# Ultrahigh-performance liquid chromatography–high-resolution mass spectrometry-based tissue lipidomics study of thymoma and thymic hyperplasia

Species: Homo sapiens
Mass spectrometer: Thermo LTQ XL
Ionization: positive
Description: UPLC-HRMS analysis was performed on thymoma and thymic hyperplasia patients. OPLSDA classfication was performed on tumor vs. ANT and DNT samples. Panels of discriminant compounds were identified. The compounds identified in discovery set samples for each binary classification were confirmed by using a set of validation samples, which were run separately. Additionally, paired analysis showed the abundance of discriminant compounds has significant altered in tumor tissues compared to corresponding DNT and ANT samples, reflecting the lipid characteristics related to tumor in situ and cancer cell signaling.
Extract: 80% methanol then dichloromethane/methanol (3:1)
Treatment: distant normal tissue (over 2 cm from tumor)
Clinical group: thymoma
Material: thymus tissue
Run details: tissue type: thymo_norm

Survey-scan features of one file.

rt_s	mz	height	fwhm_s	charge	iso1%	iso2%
33	198.180	1.2e4	15	-	-	-
33	659.553	1.1e4	6	-	-	-
34	811.321	5.6e4	4	-	-	-
34	490.278	4.9e4	4	-	-	-
34	214.181	2.8e4	6	-	-	-
34	147.076	2.3e4	7	-	-	-
34	186.149	1.9e4	6	-	-	-
34	661.384	1.6e4	4	-	-	-
34	139.050	1.5e4	8	-	-	-
34	233.079	1.5e4	4	-	-	-
34	130.086	1.3e4	22	-	-	-
34	188.128	1.3e4	5	-	-	-
34	338.334	1.2e4	11	-	-	-
34	275.605	1.1e4	5	-	-	-
34	251.187	9.4e3	7	-	-	-
35	505.409	4.2e4	4	-	-	-
35	275.263	4.2e4	8	-	-	-
35	789.479	3.6e4	5	-	-	-
35	823.363	2.5e4	6	-	-	-
35	126.128	1.6e4	10	-	-	-
35	133.060	1.2e4	8	-	-	-
35	283.548	9.7e3	11	-	-	-
35	682.426	3.7e4	4	-	-	-
35	1025.714	3.4e4	4	1	82	-
35	275.260	3.2e4	10	-	-	-
35	547.104	2.4e4	12	-	-	-
35	273.494	2.4e4	13	-	-	-
35	199.978	1.9e4	10	-	-	-
35	252.158	1.7e4	7	-	-	-
35	190.859	1.1e4	8	-	-	-
36	199.971	3.4e4	11	-	-	-
36	715.532	3.0e4	4	-	-	-
36	818.407	2.5e4	5	-	-	-
36	828.417	2.2e4	5	-	-	-
36	796.580	1.7e4	5	-	-	-
36	618.369	1.7e4	4	-	-	-
36	661.448	1.7e4	6	-	-	-
36	177.127	1.6e4	10	-	-	-
36	275.340	1.6e4	9	-	-	-
36	181.122	9.2e3	8	-	-	-
37	477.378	4.4e4	9	1	31	-
37	796.566	3.6e4	4	1	39	-
37	754.484	2.8e4	5	1	70	-
37	1024.776	2.7e4	4	1	56	-
37	966.200	2.5e4	4	-	-	-
37	433.227	2.4e4	5	-	-	-
37	693.550	2.4e4	6	-	-	-
37	799.885	2.3e4	14	-	-	-
37	428.334	2.2e4	6	-	-	-
37	400.282	2.1e4	4	-	-	-
37	356.256	1.9e4	5	-	-	-
37	266.285	1.8e4	7	-	-	-
37	265.087	1.8e4	5	-	-	-
37	312.160	1.4e4	7	-	-	-
37	477.385	1.3e4	10	-	-	-
37	198.018	1.2e4	15	-	-	-
37	151.062	8.5e3	8	-	-	-
38	406.352	5.1e4	8	1	21	-
38	605.498	3.5e4	5	-	-	-
38	286.144	2.6e4	6	-	-	-
38	660.444	2.2e4	8	-	-	-
38	488.299	2.2e4	8	-	-	-
38	363.335	2.1e4	8	-	-	-
38	847.457	2.0e4	7	-	-	-
38	334.295	2.0e4	11	-	-	-
38	108.061	2.0e4	8	-	-	-
38	160.181	1.9e4	8	-	-	-
38	315.497	1.2e4	4	-	-	-
38	135.079	1.2e4	5	-	-	-
38	755.477	1.0e4	4	-	-	-
38	283.839	9.7e3	6	-	-	-
39	644.449	5.6e4	7	1	39	-
39	198.096	4.6e4	9	-	-	-
39	432.265	4.5e4	6	-	-	-
39	483.247	4.2e4	7	1	32	-
39	116.052	4.1e4	5	-	-	-
39	199.973	3.7e4	13	-	-	-
39	434.251	3.3e4	8	-	-	-
39	851.413	3.2e4	5	-	-	-
39	732.502	2.6e4	5	-	-	-
39	186.222	2.5e4	7	-	-	-
39	555.524	2.3e4	4	-	-	-
39	393.310	2.1e4	7	-	-	-
39	432.291	1.7e4	8	-	-	-
39	393.263	1.6e4	8	-	-	-
39	285.079	1.2e4	5	-	-	-
39	232.133	9.8e3	6	-	-	-
40	432.259	4.6e4	8	-	-	-
40	216.160	4.3e4	11	-	-	-
40	412.326	4.2e4	6	-	-	-
40	275.269	4.1e4	13	-	-	-
40	318.313	2.9e4	7	-	-	-
40	274.231	2.2e4	8	-	-	-
40	377.260	2.1e4	8	-	-	-
40	274.340	2.1e4	5	-	-	-
40	318.320	2.0e4	7	-	-	-
40	274.218	2.0e4	7	-	-	-
40	415.198	1.9e4	7	-	-	-
40	393.305	1.8e4	10	-	-	-
40	456.351	1.6e4	7	-	-	-
40	297.058	1.3e4	4	-	-	-
40	807.517	1.3e4	7	2	114	-
40	460.283	1.3e4	6	-	-	-
40	482.367	1.3e4	5	-	-	-
40	256.227	9.7e3	6	-	-	-
41	275.285	4.6e4	7	-	-	-
41	244.264	3.8e4	8	-	-	-
41	389.229	3.7e4	6	-	-	-
41	373.255	3.4e4	4	-	-	-
41	741.477	1.9e4	6	2	92	-
41	500.378	1.9e4	6	-	-	-
41	785.503	1.8e4	8	-	-	-
41	763.490	1.8e4	8	2	85	-
41	433.256	1.7e4	6	-	-	-
41	460.254	1.5e4	9	-	-	-
41	785.517	1.1e4	5	-	-	-
41	422.310	7.7e3	5	-	-	-
42	256.264	5.4e4	5	-	-	-
42	397.269	3.4e4	7	-	-	-
42	653.424	2.1e4	8	-	-	-
42	697.451	2.1e4	6	-	-	-
42	966.174	1.3e4	4	-	-	-
42	704.512	9.4e3	7	-	-	-
42	851.545	9.1e3	6	-	-	-
42	147.113	5.2e4	13	-	-	-
42	450.202	2.4e4	6	-	-	-
42	294.207	2.4e4	5	-	-	-
42	429.412	2.3e4	11	-	-	-
42	241.178	2.1e4	4	-	-	-
42	719.463	2.0e4	7	2	57	-
42	227.164	1.9e4	6	-	-	-
42	675.438	1.8e4	5	2	84	-
42	422.326	1.4e4	4	-	-	-
42	384.335	1.0e4	6	-	-	-
42	540.408	9.8e3	9	-	-	-
42	341.243	9.3e3	6	-	-	-
43	294.243	3.4e4	8	-	-	-
43	278.248	3.1e4	7	-	-	-
43	616.460	2.2e4	8	-	-	-
43	170.097	1.9e4	6	-	-	-
43	598.451	1.5e4	4	-	-	-
43	619.161	1.5e4	10	-	-	-
43	660.487	1.5e4	6	-	-	-
43	609.399	1.4e4	4	-	-	-
43	716.506	1.1e4	4	-	-	-
43	270.244	1.1e4	6	-	-	-
43	385.357	1.0e4	6	-	-	-
44	572.435	3.6e4	6	1	27	-
44	620.435	2.8e4	6	1	31	-
44	366.284	2.6e4	6	-	-	-
44	245.175	2.0e4	6	-	-	-
44	338.290	1.8e4	7	-	-	-
44	294.264	1.6e4	7	-	-	-
44	328.357	1.6e4	6	-	-	-
44	664.460	1.3e4	6	-	-	-
44	656.493	1.1e4	5	-	-	-
44	315.300	1.1e4	5	-	-	-
44	664.159	1.1e4	7	-	-	-
44	297.290	8.8e3	5	-	-	-
44	553.311	8.7e3	4	-	-	-
44	281.173	8.7e3	5	-	-	-
44	442.258	5.9e3	5	-	-	-
45	320.256	4.3e4	8	1	12	-
45	334.214	3.6e4	6	-	-	-
45	258.280	3.2e4	7	-	-	-
45	302.299	3.0e4	5	-	-	-
45	314.342	3.0e4	6	1	19	-
45	302.312	2.7e4	6	-	-	-
45	302.298	2.6e4	6	-	-	-
45	390.238	2.0e4	5	-	-	-
45	509.285	1.8e4	5	-	-	-
45	397.200	1.7e4	10	-	-	-
45	286.274	1.5e4	6	-	-	-
45	493.311	1.2e4	5	-	-	-
46	368.425	5.1e4	6	1	15	-
46	259.191	4.5e4	5	-	-	-
46	465.260	2.6e4	5	-	-	-
46	421.234	2.6e4	5	-	-	-
46	472.361	2.0e4	6	-	-	-
46	267.173	2.0e4	6	-	-	-
46	322.259	1.9e4	5	-	-	-
46	810.555	1.8e4	6	1	46	-
46	506.252	1.7e4	5	-	-	-
46	265.144	1.4e4	5	-	-	-
46	678.212	1.2e4	10	-	-	-
46	714.534	9.2e3	4	-	-	-
46	149.023	7.7e3	6	-	-	-
46	390.110	6.4e3	5	-	-	-
46	366.301	5.6e3	5	-	-	-
47	324.217	4.0e4	6	-	-	-
47	405.260	3.4e4	5	-	-	-
47	766.529	2.9e4	6	1	44	-
47	406.137	2.5e4	6	-	-	-
47	336.230	2.2e4	10	-	-	-
47	449.286	1.7e4	6	-	-	-
47	321.149	1.7e4	5	-	-	-
47	722.514	1.4e4	6	-	-	-
47	377.208	1.4e4	5	-	-	-
47	370.331	1.3e4	7	-	-	-
47	383.278	9.8e3	6	-	-	-
47	398.362	9.3e3	7	-	-	-
47	564.293	8.6e3	6	-	-	-
47	498.399	7.9e3	5	-	-	-
47	424.341	7.9e3	5	-	-	-
47	315.497	5.6e3	6	-	-	-
48	722.503	4.1e4	6	1	37	-
48	357.261	3.7e4	5	-	-	-
48	428.336	3.4e4	6	1	15	-
48	373.235	2.6e4	6	-	-	-
48	384.311	2.5e4	9	1	40	-
48	544.338	1.8e4	6	-	-	-
48	232.173	1.4e4	5	-	-	-
48	272.296	1.3e4	6	-	-	-
48	361.234	1.1e4	4	-	-	-
48	429.424	1.1e4	8	-	-	-
48	401.316	9.2e3	5	-	-	-
48	368.314	9.0e3	14	-	-	-
48	534.284	8.2e3	9	-	-	-
48	406.336	7.9e3	7	-	-	-
48	276.232	7.7e3	9	-	-	-
48	454.373	7.5e3	6	-	-	-
48	772.577	6.2e3	6	-	-	-
48	156.077	6.2e3	7	-	-	-
49	313.235	4.3e4	6	-	-	-
49	502.292	4.2e4	6	1	24	-
49	329.209	3.4e4	5	-	-	-
49	562.318	3.0e4	6	1	24	-
49	354.336	3.0e4	6	-	-	-
49	318.315	2.2e4	6	-	-	-
49	403.232	2.2e4	5	-	-	-
49	285.183	1.1e4	4	-	-	-
50	418.388	4.3e4	6	1	22	-
50	284.331	2.9e4	6	-	-	-
50	444.403	2.5e4	6	1	31	-
50	269.209	2.4e4	6	-	-	-
50	228.269	1.5e4	6	-	-	-
50	398.231	1.4e4	6	-	-	-
50	371.363	1.2e4	10	-	-	-
50	799.873	8.1e3	18	-	-	-
50	221.060	6.0e3	19	-	-	-
51	304.249	4.5e4	6	-	-	-
51	324.290	3.4e4	6	-	-	-
51	688.518	2.6e4	6	1	40	-
51	776.571	1.6e4	6	-	-	-
51	631.609	1.6e4	6	1	38	-
51	392.258	1.0e4	5	-	-	-
51	332.279	9.4e3	6	-	-	-
51	482.367	8.8e3	8	-	-	-
51	834.614	7.6e3	7	-	-	-
51	410.347	5.7e3	6	-	-	-
52	414.321	3.7e4	6	1	13	-
52	732.544	2.1e4	6	1	31	-
52	384.336	1.9e4	18	-	-	-
52	746.560	1.8e4	7	1	46	-
52	366.321	1.7e4	8	-	-	-
52	485.288	1.3e4	6	-	-	-
52	501.086	6.7e3	4	-	-	-
52	415.388	6.4e3	8	-	-	-
52	123.091	5.3e3	8	-	-	-
52	174.128	4.6e3	12	-	-	-
52	427.390	4.4e3	9	-	-	-
52	241.550	4.2e3	8	-	-	-
53	644.493	4.4e4	6	1	30	-
53	576.330	3.3e4	6	-	-	-
53	286.311	3.0e4	7	-	-	-
53	311.014	2.9e4	27	-	-	-
53	322.295	2.7e4	7	-	-	-
53	350.290	2.2e4	7	-	-	-
53	370.295	1.7e4	6	-	-	-
53	199.970	1.3e4	7	-	-	-
53	790.587	1.2e4	6	-	-	-
53	443.394	1.1e4	9	-	-	-
53	330.347	1.0e4	6	-	-	-
53	523.244	9.1e3	5	-	-	-
53	343.227	8.8e3	7	-	-	-
53	384.369	6.2e3	9	-	-	-
53	479.333	5.5e3	6	-	-	-
53	364.854	4.8e3	5	-	-	-
54	600.467	5.7e4	7	1	29	-
54	625.623	4.7e4	5	1	38	-
54	658.508	3.7e4	7	1	43	-
54	508.187	2.9e4	6	-	-	-
54	399.394	2.6e4	6	1	28	-
54	702.534	2.4e4	7	1	35	-
54	531.272	1.5e4	8	1	38	-
54	674.460	1.4e4	6	1	47	-
54	457.435	1.1e4	8	-	-	-
54	526.407	1.1e4	5	-	-	-
54	278.269	8.9e3	7	-	-	-
54	252.233	8.9e3	7	-	-	-
54	306.264	8.6e3	6	-	-	-
54	508.316	8.4e3	8	-	-	-
54	436.341	8.2e3	9	-	-	-
54	720.499	6.9e3	8	-	-	-
54	384.322	6.5e3	9	-	-	-
54	808.554	6.3e3	6	-	-	-
54	852.578	5.8e3	5	-	-	-
54	339.333	5.5e3	8	-	-	-
54	218.139	5.0e3	8	-	-	-
54	560.414	4.4e3	5	-	-	-
54	614.482	4.9e4	7	1	34	-
54	397.378	3.9e4	6	1	21	-
54	326.306	2.9e4	7	-	-	-
54	654.330	1.3e4	7	-	-	-
54	295.275	1.3e4	6	-	-	-
54	112.087	1.3e4	13	-	-	-
54	312.326	1.2e4	7	-	-	-
54	594.374	1.1e4	8	-	-	-
54	228.232	8.3e3	7	-	-	-
54	631.616	7.5e3	7	-	-	-
54	372.347	7.0e3	7	-	-	-
54	616.344	6.1e3	5	-	-	-
54	353.352	6.0e3	6	-	-	-
55	116.143	3.3e4	23	-	-	-
55	666.432	1.5e4	5	-	-	-
55	314.269	1.3e4	8	-	-	-
55	385.340	6.3e3	14	-	-	-
55	706.464	6.2e3	6	-	-	-
55	344.316	5.6e3	6	-	-	-
55	764.525	5.6e3	6	-	-	-
55	452.384	5.5e3	4	-	-	-
55	831.546	5.5e3	8	-	-	-
55	236.113	5.1e3	5	-	-	-
55	265.008	4.8e3	6	-	-	-
56	480.307	3.3e4	8	1	20	-
56	508.435	1.5e4	5	-	-	-
56	250.956	1.4e4	25	-	-	-
56	620.390	7.7e3	6	-	-	-
56	360.362	5.5e3	14	-	-	-
56	125.071	5.4e3	15	-	-	-
56	704.447	4.4e3	7	-	-	-
57	254.248	5.1e4	7	-	-	-
57	427.356	3.2e4	6	1	29	-
57	268.300	3.0e4	8	-	-	-
57	533.502	2.5e4	6	1	33	-
57	490.457	2.3e4	5	-	-	-
57	446.419	1.2e4	7	-	-	-
57	581.398	1.0e4	15	-	-	-
57	454.292	9.1e3	5	-	-	-
57	370.404	8.8e3	6	-	-	-
57	299.306	8.5e3	8	-	-	-
57	364.342	8.3e3	6	-	-	-
57	403.127	8.3e3	4	-	-	-
57	557.504	7.4e3	5	-	-	-
57	324.363	7.2e3	7	-	-	-
57	636.421	6.9e3	11	-	-	-
57	802.196	5.9e3	5	-	-	-
57	622.407	5.8e3	7	-	-	-
58	312.363	5.1e4	5	-	-	-
58	292.285	5.1e4	6	-	-	-
58	284.295	3.8e4	6	-	-	-
58	445.367	3.6e4	8	1	24	-
58	374.303	2.8e4	8	-	-	-
58	275.259	1.7e4	6	-	-	-
58	328.321	1.3e4	10	-	-	-
58	242.249	1.0e4	5	-	-	-
58	319.284	9.9e3	7	-	-	-
58	501.333	8.7e3	6	-	-	-
58	488.393	8.3e3	28	-	-	-
58	434.323	8.1e3	20	-	-	-
58	480.343	6.5e3	8	-	-	-
58	618.368	5.8e3	18	-	-	-
58	100.112	4.7e3	11	-	-	-
58	120.065	4.0e3	5	-	-	-
59	394.352	4.3e4	8	1	18	-
59	198.099	1.5e4	11	-	-	-
59	443.351	1.1e4	11	-	-	-
59	348.238	9.4e3	8	-	-	-
59	114.091	7.0e3	9	-	-	-
59	789.666	6.5e3	13	-	-	-
59	662.437	6.0e3	10	-	-	-
59	692.447	5.4e3	9	-	-	-
59	392.293	4.3e3	9	-	-	-
60	617.597	4.2e4	10	1	37	-
60	583.322	1.3e4	4	-	-	-
60	760.575	1.1e4	7	1	41	-
60	601.333	1.0e4	5	-	-	-
60	643.471	9.6e3	7	-	-	-
60	351.323	7.5e3	6	-	-	-
60	618.359	7.1e3	6	-	-	-
60	406.319	7.1e3	9	-	-	-
60	693.129	7.0e3	10	-	-	-
60	661.544	6.8e3	4	-	-	-
60	965.141	6.4e3	7	-	-	-
60	848.628	5.9e3	4	-	-	-
60	470.341	5.6e3	8	-	-	-
60	619.497	5.0e3	4	-	-	-
60	245.227	4.5e3	6	-	-	-
60	239.147	4.4e3	11	-	-	-
60	186.149	4.4e3	17	-	-	-
61	350.327	4.8e4	7	1	15	-
61	364.216	4.1e4	8	1	18	-
61	456.289	1.4e4	9	-	-	-
61	263.237	1.4e4	7	-	-	-
61	716.550	1.4e4	7	1	44	-
61	408.292	1.0e4	7	-	-	-
61	526.312	6.4e3	6	-	-	-
61	537.148	5.9e3	7	-	-	-
61	581.501	5.7e3	6	-	-	-
61	627.493	5.1e3	5	-	-	-
